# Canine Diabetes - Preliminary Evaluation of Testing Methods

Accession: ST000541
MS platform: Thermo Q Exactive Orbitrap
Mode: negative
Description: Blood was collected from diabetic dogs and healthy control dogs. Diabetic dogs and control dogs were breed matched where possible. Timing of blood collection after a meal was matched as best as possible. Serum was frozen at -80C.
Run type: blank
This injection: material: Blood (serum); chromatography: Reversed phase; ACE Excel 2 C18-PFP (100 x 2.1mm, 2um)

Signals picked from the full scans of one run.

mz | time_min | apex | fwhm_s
149.0832 | 15.39 | 3.4e4 | 2
194.0473 | 15.39 | 3.4e4 | 1
217.0730 | 15.39 | 3.3e4 | 3
172.0279 | 15.39 | 3.3e4 | 3
129.0204 | 15.39 | 3.3e4 | 4
199.0626 | 15.39 | 3.2e4 | 3
116.8949 | 15.40 | 1.5e5 | 84
180.0777 | 15.40 | 3.4e4 | 4
126.0311 | 15.41 | 5.3e4 | 6
190.0733 | 15.41 | 9.4e4 | 5
150.0307 | 15.41 | 9.3e4 | 7
113.0354 | 15.41 | 9.0e4 | 15
111.0197 | 15.41 | 8.6e4 | 18
108.0395 | 15.41 | 5.3e4 | 7
128.0254 | 15.41 | 4.4e4 | 1
81.0453 | 15.41 | 4.1e4 | 4
226.0840 | 15.41 | 3.2e4 | 1
126.0671 | 15.41 | 3.5e4 | 4
179.0937 | 15.43 | 3.3e4 | 3
216.0889 | 15.43 | 8.0e4 | 5
201.0781 | 15.43 | 5.1e4 | 1
162.0783 | 15.43 | 4.3e4 | 3
176.0465 | 15.43 | 4.0e4 | 1
182.0566 | 15.43 | 3.3e4 | 1
172.0706 | 15.43 | 3.1e4 | 3
220.1467 | 15.44 | 1.0e5 | 3
164.0581 | 15.44 | 3.7e4 | 2
176.0578 | 15.44 | 3.3e4 | 3
84.0199 | 15.45 | 3.5e4 | 3
116.9634 | 15.46 | 1.3e5 | 22
217.8536 | 15.47 | 2.4e5 | 177
193.9323 | 15.48 | 3.2e4 | 5
99.9254 | 15.50 | 2.8e5 | 8
318.7788 | 15.50 | 5.3e4 | 17
118.0045 | 15.50 | 5.5e4 | 2
117.0609 | 15.50 | 3.8e4 | 2
239.1050 | 15.51 | 3.3e4 | 2
201.0782 | 15.51 | 4.6e4 | 2
237.0892 | 15.51 | 4.3e4 | 3
116.7958 | 15.51 | 3.3e4 | 2
137.0550 | 15.51 | 3.2e4 | 1
226.0732 | 15.51 | 3.1e4 | 3
168.0315 | 15.52 | 4.3e4 | 1
162.0783 | 15.52 | 3.8e4 | 3
994.5087 | 15.55 | 4.0e4 | 2
116.7953 | 15.57 | 5.1e4 | 2
820.5645 | 15.57 | 3.6e4 | 2
117.0602 | 15.57 | 5.1e4 | 2
316.7792 | 15.57 | 3.3e4 | 5
237.0893 | 15.58 | 4.8e4 | 2
100.0036 | 15.59 | 3.4e4 | 3
145.9313 | 15.60 | 3.1e4 | 5
189.0415 | 15.61 | 3.3e4 | 3
90.9801 | 15.61 | 3.2e4 | 26
340.8591 | 15.62 | 3.4e4 | 4
141.0207 | 15.62 | 9.7e4 | 4
118.0044 | 15.62 | 4.9e4 | 3
96.0564 | 15.63 | 6.6e4 | 3
98.0356 | 15.63 | 5.9e4 | 5
94.0043 | 15.63 | 3.9e4 | 5
142.0158 | 15.63 | 3.5e4 | 2
205.9661 | 15.64 | 2.8e5 | 77
213.0892 | 15.64 | 8.1e4 | 3
212.0940 | 15.64 | 5.1e4 | 3
193.0728 | 15.64 | 4.7e4 | 3
81.0453 | 15.64 | 4.4e4 | 4
196.0725 | 15.64 | 4.4e4 | 4
164.0581 | 15.64 | 4.0e4 | 2
252.1002 | 15.64 | 4.0e4 | 3
275.0108 | 15.64 | 3.8e4 | 2
155.0461 | 15.64 | 3.8e4 | 2
138.0308 | 15.64 | 3.6e4 | 2
93.0283 | 15.64 | 3.5e4 | 6
125.0549 | 15.64 | 3.3e4 | 4
139.0511 | 15.64 | 3.1e4 | 2
135.0677 | 15.64 | 9.6e4 | 6
112.0517 | 15.64 | 8.1e4 | 3
147.0311 | 15.64 | 7.6e4 | 3
191.0938 | 15.64 | 6.2e4 | 3
137.0468 | 15.64 | 6.2e4 | 3
204.0888 | 15.64 | 5.8e4 | 1
124.0275 | 15.64 | 5.7e4 | 3
188.0941 | 15.64 | 4.7e4 | 2
243.0997 | 15.64 | 4.5e4 | 3
109.0041 | 15.64 | 4.1e4 | 7
177.0417 | 15.64 | 4.0e4 | 2
182.9502 | 15.64 | 3.9e4 | 11
228.0890 | 15.64 | 3.6e4 | 2
123.0394 | 15.64 | 3.5e4 | 3
126.0671 | 15.64 | 3.4e4 | 3
137.0550 | 15.64 | 3.2e4 | 3
91.0297 | 15.64 | 2.1e5 | 8
95.0248 | 15.64 | 1.5e5 | 11
82.0293 | 15.64 | 1.5e5 | 16
160.0628 | 15.64 | 1.3e5 | 9
80.0249 | 15.64 | 1.1e5 | 10
108.0566 | 15.64 | 8.7e4 | 9
216.0888 | 15.64 | 8.1e4 | 3
214.0734 | 15.64 | 7.2e4 | 5
183.0674 | 15.64 | 7.1e4 | 3
132.0395 | 15.64 | 6.8e4 | 3
174.0784 | 15.64 | 6.4e4 | 7
185.0830 | 15.64 | 6.3e4 | 3
178.0621 | 15.64 | 6.2e4 | 3
223.0737 | 15.64 | 6.1e4 | 3
179.0575 | 15.64 | 5.8e4 | 6
237.0892 | 15.64 | 5.7e4 | 6
200.0578 | 15.64 | 5.5e4 | 6
121.0597 | 15.64 | 5.0e4 | 2
128.0254 | 15.64 | 4.6e4 | 3
151.0622 | 15.64 | 4.6e4 | 3
164.0827 | 15.64 | 4.6e4 | 2
181.0519 | 15.64 | 4.4e4 | 2
148.0629 | 15.64 | 4.1e4 | 1
227.1050 | 15.64 | 3.5e4 | 2
187.0735 | 15.64 | 3.4e4 | 2
241.0842 | 15.64 | 3.4e4 | 3
184.0721 | 15.64 | 3.3e4 | 2
205.0730 | 15.64 | 3.3e4 | 3
84.0086 | 15.64 | 3.2e4 | 1
156.0566 | 15.65 | 8.8e4 | 4
182.0472 | 15.65 | 8.5e4 | 7
156.0315 | 15.65 | 5.4e4 | 3
158.0549 | 15.65 | 5.1e4 | 1
158.0360 | 15.65 | 4.9e4 | 3
133.0600 | 15.65 | 4.8e4 | 5
79.0296 | 15.65 | 4.3e4 | 3
112.0405 | 15.65 | 4.0e4 | 1
132.0319 | 15.65 | 3.9e4 | 3
194.0471 | 15.65 | 3.8e4 | 3
224.0941 | 15.65 | 3.6e4 | 4
201.0891 | 15.65 | 3.6e4 | 2
206.9670 | 15.65 | 3.5e4 | 4
144.0201 | 15.65 | 3.3e4 | 2
172.0279 | 15.65 | 3.2e4 | 2
99.9253 | 15.65 | 2.9e5 | 10
180.0778 | 15.65 | 3.4e4 | 4
195.9056 | 15.65 | 3.1e4 | 2
241.0563 | 15.66 | 5.6e4 | 4
174.0671 | 15.66 | 4.8e4 | 3
229.0840 | 15.66 | 3.6e4 | 3
313.0783 | 15.66 | 2.9e5 | 4
223.0278 | 15.66 | 5.9e4 | 4
201.0781 | 15.66 | 4.2e4 | 3
581.1403 | 15.67 | 8.9e4 | 3
582.1412 | 15.67 | 5.9e4 | 2
91.0216 | 15.67 | 3.4e4 | 2
240.0595 | 15.67 | 9.2e4 | 4
187.0980 | 15.68 | 3.4e4 | 2
112.9988 | 15.69 | 8.4e4 | 19
254.8517 | 15.70 | 4.3e4 | 22
117.0604 | 15.70 | 5.4e4 | 3
188.0941 | 15.72 | 4.6e4 | 1
116.7955 | 15.72 | 4.1e4 | 3
205.0729 | 15.72 | 4.0e4 | 2
174.0422 | 15.72 | 3.1e4 | 4
829.5782 | 15.74 | 3.1e4 | 2
91.0297 | 15.76 | 2.3e5 | 22
164.0465 | 15.76 | 1.7e5 | 20
97.0405 | 15.76 | 1.2e5 | 3
93.0093 | 15.76 | 1.1e5 | 1
196.0627 | 15.76 | 1.0e5 | 2
182.0471 | 15.76 | 9.4e4 | 1
170.0471 | 15.76 | 9.3e4 | 2
132.0395 | 15.76 | 6.9e4 | 3
89.0141 | 15.76 | 6.8e4 | 3
174.0784 | 15.76 | 6.7e4 | 2
166.0620 | 15.76 | 6.6e4 | 2
212.0940 | 15.76 | 5.8e4 | 2
115.0303 | 15.76 | 5.2e4 | 2
156.0314 | 15.76 | 5.1e4 | 2
178.0621 | 15.76 | 4.9e4 | 2
158.0722 | 15.76 | 4.8e4 | 1
128.0254 | 15.76 | 4.8e4 | 1
151.0623 | 15.76 | 4.6e4 | 3
148.0630 | 15.76 | 4.3e4 | 1
174.0671 | 15.76 | 4.2e4 | 2
117.0604 | 15.76 | 4.2e4 | 2
94.0405 | 15.76 | 4.2e4 | 1
117.0288 | 15.76 | 3.7e4 | 3
176.0464 | 15.76 | 3.6e4 | 2
137.0550 | 15.76 | 3.6e4 | 1
119.0611 | 15.76 | 3.5e4 | 1
197.0580 | 15.76 | 3.5e4 | 1
229.0841 | 15.76 | 3.4e4 | 1
155.0460 | 15.76 | 3.4e4 | 2
181.0517 | 15.76 | 3.4e4 | 2
185.0467 | 15.76 | 3.3e4 | 2
172.0514 | 15.76 | 3.3e4 | 1
207.0887 | 15.76 | 3.2e4 | 3
135.0392 | 15.76 | 3.2e4 | 1
168.0313 | 15.76 | 3.2e4 | 1
144.0442 | 15.76 | 3.1e4 | 1
111.0564 | 15.76 | 3.1e4 | 1
114.0099 | 15.76 | 4.0e4 | 1
164.0658 | 15.76 | 3.8e4 | 2
99.9253 | 15.78 | 2.7e5 | 3
212.0942 | 15.80 | 4.6e4 | 2
164.0580 | 15.80 | 3.5e4 | 4
130.8779 | 15.80 | 3.1e4 | 2
